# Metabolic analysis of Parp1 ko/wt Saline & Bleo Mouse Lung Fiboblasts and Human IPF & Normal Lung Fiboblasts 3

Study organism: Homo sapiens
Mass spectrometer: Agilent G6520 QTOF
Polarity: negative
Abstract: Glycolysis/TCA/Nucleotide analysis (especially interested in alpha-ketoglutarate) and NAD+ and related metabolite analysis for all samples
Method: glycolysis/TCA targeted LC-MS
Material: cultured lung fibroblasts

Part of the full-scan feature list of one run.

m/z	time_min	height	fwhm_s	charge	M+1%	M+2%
419.114	5.55	2.9e3	55	-	-	-
179.055	5.57	3.1e4	119	-	-	-
116.071	5.58	3.1e4	67	-	-	-
284.266	5.60	1.9e3	47	-	-	-
377.085	5.61	1.8e3	80	-	-	-
293.175	5.63	4.1e3	56	-	-	-
237.083	5.63	1.8e3	8	-	-	-
185.154	5.68	2.8e3	48	-	-	-
180.059	5.75	2.5e3	114	-	-	-
193.053	5.75	1.8e3	82	-	-	-
115.073	5.78	1.6e3	8	-	-	-
114.055	5.86	1.2e4	62	-	-	-
165.074	6.06	6.2e3	60	1	10	-
237.081	6.08	4.6e3	58	-	-	-
171.138	6.16	4.8e3	73	1	14	-
217.023	6.18	4.9e3	12	-	-	-
164.071	6.21	5.8e4	61	-	-	-
203.082	6.23	2.2e4	44	1	16	-
147.044	6.28	3.7e3	59	-	-	-
281.247	6.31	1.9e3	33	-	-	-
227.201	6.31	1.8e3	206	-	-	-
217.017	6.38	3.5e3	16	-	-	-
282.083	6.39	2.2e3	64	-	-	-
148.043	6.63	1.0e4	76	-	-	-
209.093	6.68	2.3e3	66	-	-	-
242.079	6.71	5.8e3	89	-	-	-
294.069	6.71	1.8e3	80	-	-	-
249.034	6.74	4.3e3	133	-	-	-
316.115	6.74	3.6e3	93	-	-	-
217.011	6.77	3.2e3	13	-	-	-
292.071	6.82	4.9e3	85	-	-	-
281.247	6.82	1.7e3	67	-	-	-
128.035	6.86	1.6e3	87	-	-	-
247.040	6.99	8.3e3	131	-	-	-
261.057	7.01	3.7e3	169	-	-	-
959.979	7.01	3.5e3	135	1	14	-
179.055	7.04	1.7e3	28	-	-	-
785.978	7.04	1.7e3	6	-	-	-
134.894	7.06	2.6e3	206	-	-	-
157.123	7.17	2.1e4	64	1	11	-
217.011	7.21	2.7e3	18	-	-	-
241.219	7.21	1.7e3	13	-	-	-
171.011	7.29	1.9e3	19	-	-	-
217.006	7.34	3.3e3	7	-	-	-
193.053	7.35	1.9e3	81	-	-	-
135.031	7.40	9.6e3	44	-	-	-
217.010	7.45	2.5e3	9	-	-	-
172.957	7.47	2.0e3	173	-	-	-
173.111	7.55	1.7e3	10	-	-	-
209.084	7.60	2.5e3	20	-	-	-
130.052	7.62	3.9e3	60	-	-	-
143.107	7.64	1.8e4	18	1	9	-
175.042	7.65	1.1e4	445	-	-	-
249.112	7.65	2.8e3	17	-	-	-
129.055	7.70	1.9e4	17	-	-	-
165.978	7.70	4.5e3	14	-	-	-
171.134	7.70	2.6e3	17	-	-	-
193.053	7.72	2.1e3	19	-	-	-
728.994	7.74	1.9e3	93	-	-	-
130.084	7.75	2.4e3	10	-	-	-
323.106	7.77	1.8e4	14	1	21	7
498.288	7.77	2.0e3	17	-	-	-
173.114	7.77	1.8e3	9	-	-	-
599.318	7.79	2.2e4	16	1	34	7
343.087	7.79	1.3e4	24	1	21	42
207.069	7.79	8.2e3	439	-	-	-
171.102	7.79	3.8e3	49	-	-	-
229.135	7.79	3.0e3	24	-	-	-
245.130	7.79	2.5e3	13	1	25	-
615.230	7.82	2.6e3	17	1	37	22
137.025	7.82	1.8e3	14	-	-	-
307.111	7.84	3.8e4	24	1	19	8
329.190	7.84	1.1e4	15	1	22	10
619.287	7.87	5.8e3	17	-	-	-
597.303	7.90	3.3e3	15	1	29	-
176.044	7.90	1.7e3	70	-	-	-
285.100	7.92	2.8e3	230	-	-	-
620.290	7.92	2.3e3	17	-	-	-
370.106	7.93	1.0e4	11	1	18	11
583.325	7.93	2.9e3	14	1	38	34
284.266	7.93	1.6e3	246	-	-	-
270.206	7.95	1.9e3	10	-	-	-
187.131	7.95	1.8e3	19	-	-	-
61.988	7.98	3.6e3	14	-	-	-
130.086	7.98	2.2e3	46	-	-	-
414.211	8.00	3.7e3	11	1	29	-
129.090	8.02	6.5e3	12	-	-	-
187.127	8.02	2.1e3	11	-	-	-
159.101	8.02	1.7e3	19	-	-	-
571.287	8.03	1.6e3	13	-	-	-
315.187	8.05	2.0e3	10	1	24	-
351.216	8.07	1.1e4	13	1	26	11
785.979	8.07	3.2e3	4	-	-	-
387.193	8.08	6.2e3	12	1	28	35
241.216	8.08	2.0e3	99	-	-	-
115.039	8.10	2.0e3	15	-	-	-
834.527	8.13	1.9e4	17	1	50	-
157.086	8.13	2.4e3	28	-	-	-
836.542	8.15	1.8e4	18	1	49	-
838.557	8.15	1.1e4	18	1	41	-
129.087	8.18	2.2e3	26	-	-	-
143.106	8.22	2.2e3	38	-	-	-
810.527	8.23	2.2e4	19	1	49	-
193.053	8.23	2.2e3	43	-	-	-
131.070	8.25	1.6e4	14	1	11	-
808.513	8.25	4.0e3	18	1	51	-
145.086	8.25	2.3e3	39	-	-	-
812.541	8.27	1.2e4	19	1	44	19
171.136	8.28	2.0e3	79	-	-	-
115.075	8.30	1.1e4	14	-	-	-
171.136	8.30	2.0e3	7	-	-	-
788.542	8.38	2.0e4	34	1	45	-
786.527	8.38	1.6e4	21	1	49	-
784.511	8.38	2.6e3	21	1	47	-
774.528	8.47	3.2e3	22	1	48	-
959.977	8.47	2.1e3	41	-	-	-
371.058	8.48	1.9e3	16	-	-	-
760.511	8.52	1.7e4	22	1	46	14
758.495	8.52	3.4e3	17	1	41	-
790.549	8.52	2.7e3	32	-	-	-
193.057	8.56	1.9e3	8	-	-	-
242.175	8.58	3.1e4	15	1	15	3
278.154	8.60	2.6e3	13	-	-	-
206.081	8.60	1.6e3	14	-	-	-
278.151	8.61	2.8e3	14	-	-	-
732.481	8.65	2.5e3	20	1	43	-
303.048	8.65	2.1e3	13	-	-	-
236.092	8.70	1.9e3	18	-	-	-
192.066	8.73	2.5e4	15	-	-	-
247.040	8.75	7.2e3	66	-	-	-
193.065	8.75	4.3e3	13	-	-	-
215.032	8.75	1.7e3	51	-	-	-
74.024	8.76	1.7e3	13	-	-	-
448.305	8.78	3.1e3	16	1	26	-
805.984	8.80	1.2e5	8	1	17	3
1040.037	8.80	3.0e4	175	-	-	-
896.014	8.80	7.4e3	6	-	-	-
785.979	8.80	6.2e3	4	-	-	-
281.247	8.81	1.8e3	91	-	-	-
268.076	8.83	2.3e3	30	-	-	-
202.107	8.85	1.6e3	21	-	-	-
135.031	8.86	1.7e3	12	-	-	-
261.058	8.88	2.7e3	74	-	-	-
172.097	8.90	1.7e3	17	-	-	-
267.073	8.91	1.5e4	31	-	-	-
303.049	8.91	2.8e3	23	-	-	-
163.039	8.96	1.9e3	27	-	-	-
180.066	8.98	6.7e4	27	1	11	2
241.216	9.01	1.7e3	93	-	-	-
228.159	9.05	3.8e3	16	-	-	-
176.039	9.06	8.2e3	20	-	-	-
121.029	9.23	4.8e3	18	1	14	-
271.003	9.28	7.9e3	27	1	9	12
249.022	9.31	1.8e4	20	1	7	9
124.007	9.33	2.6e5	24	1	3	5
499.049	9.33	1.0e4	16	1	18	23
749.077	9.33	2.9e3	14	1	28	39
190.053	9.33	2.7e3	18	-	-	-
521.031	9.33	2.6e3	20	-	-	-
624.063	9.33	2.6e3	15	1	23	31
874.093	9.33	1.8e3	14	-	-	-
286.977	9.36	2.5e3	29	-	-	-
1042.039	9.36	2.3e3	32	1	23	-
178.050	9.43	2.8e3	15	-	-	-
166.017	9.53	8.5e3	19	-	-	-
181.965	9.53	1.8e3	45	-	-	-
152.002	9.61	2.2e3	11	-	-	-
193.053	9.63	1.8e3	48	-	-	-
249.033	9.69	2.7e3	14	-	-	-
118.050	9.72	3.8e4	28	-	-	-
261.056	9.74	2.1e3	20	-	-	-
74.025	9.77	5.3e3	31	-	-	-
286.101	9.79	1.6e3	29	-	-	-
180.033	9.81	2.4e3	19	-	-	-
215.025	9.84	2.2e3	24	-	-	-
256.235	9.89	2.2e3	44	-	-	-
227.068	10.04	2.0e3	28	-	-	-
959.974	10.04	1.8e3	9	-	-	-
313.112	10.06	5.4e3	24	1	16	-
127.050	10.07	3.6e4	35	-	-	-
205.017	10.07	2.3e3	43	-	-	-
329.087	10.11	1.9e3	25	-	-	-
145.061	10.12	4.4e5	37	1	6	1
203.019	10.12	6.5e3	41	-	-	-
128.036	10.14	1.2e4	40	-	-	-
109.040	10.16	3.9e3	32	-	-	-
143.107	10.17	1.6e3	39	-	-	-
249.030	10.21	2.1e3	26	-	-	-
959.986	10.27	1.8e3	15	-	-	-
325.019	10.49	1.7e3	18	-	-	-
261.056	10.55	5.0e3	26	-	-	-
247.040	10.57	1.4e4	27	-	-	-
249.036	10.59	6.0e3	31	1	16	-
217.009	10.59	3.4e3	17	-	-	-
215.037	10.59	3.2e3	4	-	-	-
208.934	10.59	2.0e3	21	-	-	-
218.103	10.59	1.8e3	19	-	-	-
155.065	10.64	3.4e3	22	-	-	-
186.113	10.64	2.0e3	6	-	-	-
248.042	10.64	1.8e3	29	-	-	-
